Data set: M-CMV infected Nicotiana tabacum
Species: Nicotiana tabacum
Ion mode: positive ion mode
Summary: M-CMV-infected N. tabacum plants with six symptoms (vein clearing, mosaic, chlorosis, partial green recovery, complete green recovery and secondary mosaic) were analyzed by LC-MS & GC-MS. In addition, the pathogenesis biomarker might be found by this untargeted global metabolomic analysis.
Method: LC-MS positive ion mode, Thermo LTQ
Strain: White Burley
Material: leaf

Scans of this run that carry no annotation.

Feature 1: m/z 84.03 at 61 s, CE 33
> 10 % at m/z 83.88.

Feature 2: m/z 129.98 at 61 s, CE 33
> 10 % at m/z 83.94 130.08.
≤ 10 % at m/z 83.09 84.98 100.85 101.98 110.93 111.89 112.85.

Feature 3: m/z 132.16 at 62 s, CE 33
> 10 % at m/z 132.04.
≤ 10 % at m/z 68.94 86.89 112.89 113.90 114.94.

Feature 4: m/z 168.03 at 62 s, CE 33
> 10 % at m/z 149.97.

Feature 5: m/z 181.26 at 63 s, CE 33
> 10 % at m/z 132.46 133.12 134.09 135.03 163.03.
≤ 10 % at m/z 136.02 138.14 144.99 148.86 152.04 153.10 161.10 162.08 164.08.

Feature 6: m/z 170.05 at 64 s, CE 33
> 10 % at m/z 123.87 153.06.

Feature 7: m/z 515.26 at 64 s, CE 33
> 10 % at m/z 284.16 295.15 341.25 342.32 432.31 433.32 458.20 459.31 469.40 472.39 497.35.
≤ 10 % at m/z 258.27 473.44 484.30.

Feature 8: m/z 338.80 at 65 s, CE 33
> 10 % at m/z 169.98.
≤ 10 % at m/z 123.96 152.93.

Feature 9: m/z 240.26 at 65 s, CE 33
> 10 % at m/z 197.11 198.17 211.20.
≤ 10 % at m/z 132.99 161.20 212.12 223.04.

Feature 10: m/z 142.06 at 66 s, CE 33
> 10 % at m/z 83.95.
≤ 10 % at m/z 122.94 123.98 141.99.

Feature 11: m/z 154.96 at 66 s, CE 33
> 10 % at m/z 107.91 109.01 136.91 137.98.
≤ 10 % at m/z 101.99 106.90 135.85.

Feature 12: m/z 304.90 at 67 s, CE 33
> 10 % at m/z 152.97.
≤ 10 % at m/z 106.93 135.99 286.17.

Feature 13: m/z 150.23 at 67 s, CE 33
> 10 % at m/z 103.86 131.93 132.86.
≤ 10 % at m/z 101.88 106.01 123.07 130.01 131.19 150.03.

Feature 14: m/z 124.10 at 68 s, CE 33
> 10 % at m/z 123.85.
≤ 10 % at m/z 106.97.

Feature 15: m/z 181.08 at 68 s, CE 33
> 10 % at m/z 132.92 133.98 135.05 148.98 163.08.
≤ 10 % at m/z 122.93 131.95 144.97 148.00 150.15 161.10 162.16 164.07 181.06.

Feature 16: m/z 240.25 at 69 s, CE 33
> 10 % at m/z 197.11 198.06 211.16.
≤ 10 % at m/z 133.03 161.12 212.29 223.06.

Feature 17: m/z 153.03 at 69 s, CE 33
> 10 % at m/z 106.92 135.97.
≤ 10 % at m/z 101.94 124.03 134.45.

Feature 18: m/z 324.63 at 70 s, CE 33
> 10 % at m/z 163.20 164.29 242.46 250.26 278.08 281.21 292.03 294.07 295.95 297.04 305.30 306.31 307.22 315.41.

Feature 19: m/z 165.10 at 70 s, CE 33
> 10 % at m/z 105.86 106.90 132.02 133.05.
≤ 10 % at m/z 83.91 84.95 93.98 95.08 107.99 119.96 120.94 130.04 130.95 133.98.

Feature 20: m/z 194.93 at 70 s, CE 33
> 10 % at m/z 119.91 122.05 134.02 135.09 146.12 162.94 164.02 165.05 177.10 178.16.
≤ 10 % at m/z 83.99 152.00 161.88 175.28.

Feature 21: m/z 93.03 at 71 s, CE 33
> 10 % at m/z 74.85 93.09.
≤ 10 % at m/z 56.96.

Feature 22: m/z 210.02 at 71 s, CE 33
> 10 % at m/z 193.01.
≤ 10 % at m/z 174.91 177.89.

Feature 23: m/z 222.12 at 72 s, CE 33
> 10 % at m/z 168.92 186.89 204.17 204.96.
≤ 10 % at m/z 112.98 143.06 185.51 203.33.

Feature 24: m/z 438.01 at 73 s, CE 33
> 10 % at m/z 394.12.
≤ 10 % at m/z 348.01.

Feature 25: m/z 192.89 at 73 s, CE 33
> 10 % at m/z 174.84.
≤ 10 % at m/z 147.04.

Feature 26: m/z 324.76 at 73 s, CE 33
> 10 % at m/z 163.13 292.00 305.94 307.30.
≤ 10 % at m/z 132.13 133.06 184.12 275.97 278.12 279.12 287.82 306.57 308.37 309.63.

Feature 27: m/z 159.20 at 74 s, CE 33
> 10 % at m/z 159.08.
≤ 10 % at m/z 102.01 118.02 131.94 140.01 142.04 143.94.

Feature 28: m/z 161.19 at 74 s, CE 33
> 10 % at m/z 161.05.
≤ 10 % at m/z 104.02 119.06 129.98 131.98 132.98 142.95 146.09 159.25.

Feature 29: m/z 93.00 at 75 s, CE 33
> 10 % at m/z 74.97 93.06.
≤ 10 % at m/z 75.59.

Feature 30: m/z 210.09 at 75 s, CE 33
> 10 % at m/z 192.92.
≤ 10 % at m/z 174.98.

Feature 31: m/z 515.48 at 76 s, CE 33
> 10 % at m/z 341.31 458.36 469.42 470.52.
≤ 10 % at m/z 297.34 342.41 412.37 432.35 433.39 459.34 472.37 484.45 497.32 498.41.

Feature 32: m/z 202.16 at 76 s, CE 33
> 10 % at m/z 101.98 146.05.
≤ 10 % at m/z 61.78 83.96 123.06.

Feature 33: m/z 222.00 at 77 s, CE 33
> 10 % at m/z 112.83 168.99 186.32 186.98 204.17 204.89.
≤ 10 % at m/z 143.16 203.35.

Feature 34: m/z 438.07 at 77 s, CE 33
> 10 % at m/z 394.16.
≤ 10 % at m/z 348.03.

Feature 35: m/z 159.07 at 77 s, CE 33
> 10 % at m/z 159.03.
≤ 10 % at m/z 83.91 101.96 112.07 117.88 129.92 131.07 131.98 139.94 141.08 142.03 144.11.

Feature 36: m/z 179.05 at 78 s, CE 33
> 10 % at m/z 131.99 148.05.
≤ 10 % at m/z 119.94 129.98 131.17 133.01 134.13 160.92 161.98.

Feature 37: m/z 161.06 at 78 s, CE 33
> 10 % at m/z 106.96 144.02.
≤ 10 % at m/z 105.98 118.08 131.92 145.14 160.96.

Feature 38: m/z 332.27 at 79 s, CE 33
> 10 % at m/z 314.25 315.30.
≤ 10 % at m/z 107.96 136.01 152.05 169.96.

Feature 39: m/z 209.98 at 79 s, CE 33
> 10 % at m/z 192.81.
≤ 10 % at m/z 175.08.

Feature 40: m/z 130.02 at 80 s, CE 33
> 10 % at m/z 83.86 130.00.
≤ 10 % at m/z 101.91 110.86.

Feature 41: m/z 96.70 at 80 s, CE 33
> 10 % at m/z 95.98 97.00.

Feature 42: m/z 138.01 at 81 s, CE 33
> 10 % at m/z 120.89.

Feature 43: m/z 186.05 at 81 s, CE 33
> 10 % at m/z 140.12 168.97.
≤ 10 % at m/z 167.98.

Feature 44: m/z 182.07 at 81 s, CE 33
> 10 % at m/z 135.91 165.04.
≤ 10 % at m/z 133.04 134.07.

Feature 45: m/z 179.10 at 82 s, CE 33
> 10 % at m/z 132.01 147.96.
≤ 10 % at m/z 119.91 130.05 133.02 134.19 149.90 160.94 162.15.

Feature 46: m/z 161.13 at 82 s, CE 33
> 10 % at m/z 107.00 131.93 144.06 160.96.
≤ 10 % at m/z 79.84 81.87 106.10 118.01 128.93 130.07 133.07 143.23 145.07 146.02.

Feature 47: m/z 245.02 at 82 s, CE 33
> 10 % at m/z 112.81.

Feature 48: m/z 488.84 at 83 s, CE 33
> 10 % at m/z 245.01.
≤ 10 % at m/z 469.34 470.21 472.41.

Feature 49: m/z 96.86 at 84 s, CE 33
> 10 % at m/z 95.99 97.05.

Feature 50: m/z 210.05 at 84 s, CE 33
> 10 % at m/z 192.97.
≤ 10 % at m/z 174.95 177.97.

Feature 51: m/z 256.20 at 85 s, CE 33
> 10 % at m/z 238.99.
≤ 10 % at m/z 237.23 247.88.

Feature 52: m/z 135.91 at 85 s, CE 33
> 10 % at m/z 118.88 135.96.
≤ 10 % at m/z 89.02 106.84.

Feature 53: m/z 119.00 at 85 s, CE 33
> 10 % at m/z 100.92.
≤ 10 % at m/z 71.93 100.10 118.93.

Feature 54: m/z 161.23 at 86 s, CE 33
> 10 % at m/z 106.88 144.00.
≤ 10 % at m/z 105.98 118.08 120.12 128.97 130.01 131.97 132.90 142.01 142.98 144.97 146.06 161.02.

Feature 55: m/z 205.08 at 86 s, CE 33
> 10 % at m/z 170.00 186.08 187.22 188.05.
≤ 10 % at m/z 121.00 148.88 160.10 169.10 174.18.

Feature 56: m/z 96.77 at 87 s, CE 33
> 10 % at m/z 95.94 96.93.

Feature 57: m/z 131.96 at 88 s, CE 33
> 10 % at m/z 85.99.
≤ 10 % at m/z 131.92.

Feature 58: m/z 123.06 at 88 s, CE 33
> 10 % at m/z 123.01.
≤ 10 % at m/z 104.96.

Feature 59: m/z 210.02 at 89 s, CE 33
> 10 % at m/z 192.89.
≤ 10 % at m/z 174.98 177.85 191.15.

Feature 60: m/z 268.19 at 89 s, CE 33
> 10 % at m/z 135.98.
≤ 10 % at m/z 137.05.

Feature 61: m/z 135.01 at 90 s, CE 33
> 10 % at m/z 88.95.
≤ 10 % at m/z 134.98.

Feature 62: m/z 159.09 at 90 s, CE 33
> 10 % at m/z 159.01.
≤ 10 % at m/z 101.92 114.04 117.20 117.90 126.98 130.05 130.98 132.07 133.05 140.01 141.01 142.11 144.08.

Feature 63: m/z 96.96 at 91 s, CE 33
> 10 % at m/z 96.89.
≤ 10 % at m/z 54.97.

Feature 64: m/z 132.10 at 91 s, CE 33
> 10 % at m/z 85.88.
≤ 10 % at m/z 131.88.

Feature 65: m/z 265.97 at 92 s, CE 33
> 10 % at m/z 131.95 134.98 176.08 190.05 233.24 234.08 247.09 248.09 249.11 251.04 251.96.
≤ 10 % at m/z 150.09 219.38 220.19.

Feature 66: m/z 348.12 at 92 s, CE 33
> 10 % at m/z 135.93 330.13.
≤ 10 % at m/z 119.03 137.04 151.98 153.07 213.07 250.27 268.08 331.21.

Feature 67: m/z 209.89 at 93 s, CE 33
> 10 % at m/z 192.81.
≤ 10 % at m/z 134.17 175.05 177.29 177.91 190.97.

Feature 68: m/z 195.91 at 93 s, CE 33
> 10 % at m/z 163.01 163.92.
≤ 10 % at m/z 135.12 149.04 167.04 177.04 178.05 179.01 181.22 181.96.

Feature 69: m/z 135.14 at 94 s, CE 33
> 10 % at m/z 88.94.
≤ 10 % at m/z 87.99 135.11.

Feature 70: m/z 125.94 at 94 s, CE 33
> 10 % at m/z 108.91 125.86.
≤ 10 % at m/z 106.91.

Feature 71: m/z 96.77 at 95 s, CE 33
> 10 % at m/z 96.81.
≤ 10 % at m/z 69.00 79.01.

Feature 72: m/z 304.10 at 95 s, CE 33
> 10 % at m/z 199.14 286.44 287.09.
≤ 10 % at m/z 111.09 186.05 221.98 248.26 272.06 285.29.

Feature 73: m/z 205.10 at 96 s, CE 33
> 10 % at m/z 169.15 170.11 185.97 187.07.
≤ 10 % at m/z 108.97 121.11 135.13 148.92 159.10 160.11 174.00 188.05 195.47 196.11.

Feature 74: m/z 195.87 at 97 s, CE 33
> 10 % at m/z 163.17 164.00.
≤ 10 % at m/z 132.98 167.24 177.10 178.09 179.08 181.80 185.93.

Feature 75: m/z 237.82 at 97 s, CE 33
> 10 % at m/z 71.91 147.03 185.01 213.11 214.04.
≤ 10 % at m/z 83.98 129.00 129.96 146.09 186.16 219.73 220.92 226.03 228.81.

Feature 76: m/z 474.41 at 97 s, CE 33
> 10 % at m/z 147.15 226.15 244.25 245.20 262.11 328.30 375.38.
≤ 10 % at m/z 185.12 209.13 213.09 227.07 263.16 439.35 456.54.

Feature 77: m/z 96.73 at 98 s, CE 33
> 10 % at m/z 95.77 96.83.

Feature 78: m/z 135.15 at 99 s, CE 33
> 10 % at m/z 89.00 135.12.
≤ 10 % at m/z 106.99 117.06.

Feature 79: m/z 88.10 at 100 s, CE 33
> 10 % at m/z 87.90.
≤ 10 % at m/z 71.07.

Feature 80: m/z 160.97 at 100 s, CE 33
> 10 % at m/z 88.06 106.89 143.12 144.00 161.07.
≤ 10 % at m/z 105.97 118.00 119.01 128.95 130.08 132.08 133.11 142.17 146.07.

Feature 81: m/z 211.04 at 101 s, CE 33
> 10 % at m/z 192.95.
≤ 10 % at m/z 87.95 174.87 177.95 179.02 193.97.

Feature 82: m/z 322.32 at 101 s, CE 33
> 10 % at m/z 155.18 177.13 234.05 248.21 265.21 304.31 305.32 306.29.
≤ 10 % at m/z 140.98 142.12 146.15 157.12 235.15 249.16.

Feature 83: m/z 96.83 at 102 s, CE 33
> 10 % at m/z 95.84 96.89.

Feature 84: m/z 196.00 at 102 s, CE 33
> 10 % at m/z 163.18 163.91 178.03.
≤ 10 % at m/z 89.00 123.96 140.02 150.08 167.05 167.93 177.01 179.04 181.70.

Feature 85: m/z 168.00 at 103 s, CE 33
> 10 % at m/z 150.88.
≤ 10 % at m/z 120.95 121.89 134.98 140.11 149.03.

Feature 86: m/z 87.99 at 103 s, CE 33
> 10 % at m/z 87.92.
≤ 10 % at m/z 70.93.

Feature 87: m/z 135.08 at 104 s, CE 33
> 10 % at m/z 88.95 135.09.
≤ 10 % at m/z 88.09 106.97 116.94.

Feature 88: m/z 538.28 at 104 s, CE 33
> 10 % at m/z 306.13 334.07 409.14 520.41.
≤ 10 % at m/z 231.10 317.15 335.18 410.14 463.37 504.03 505.19 519.78 521.45.

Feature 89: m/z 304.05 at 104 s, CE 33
> 10 % at m/z 199.14 286.77.
≤ 10 % at m/z 111.03 228.13 229.26 285.39 286.02.

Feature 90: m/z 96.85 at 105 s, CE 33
> 10 % at m/z 96.89.
≤ 10 % at m/z 68.97.

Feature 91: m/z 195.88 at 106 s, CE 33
> 10 % at m/z 163.26 164.03.
≤ 10 % at m/z 152.99 167.19 177.05 177.94 179.03 181.66.
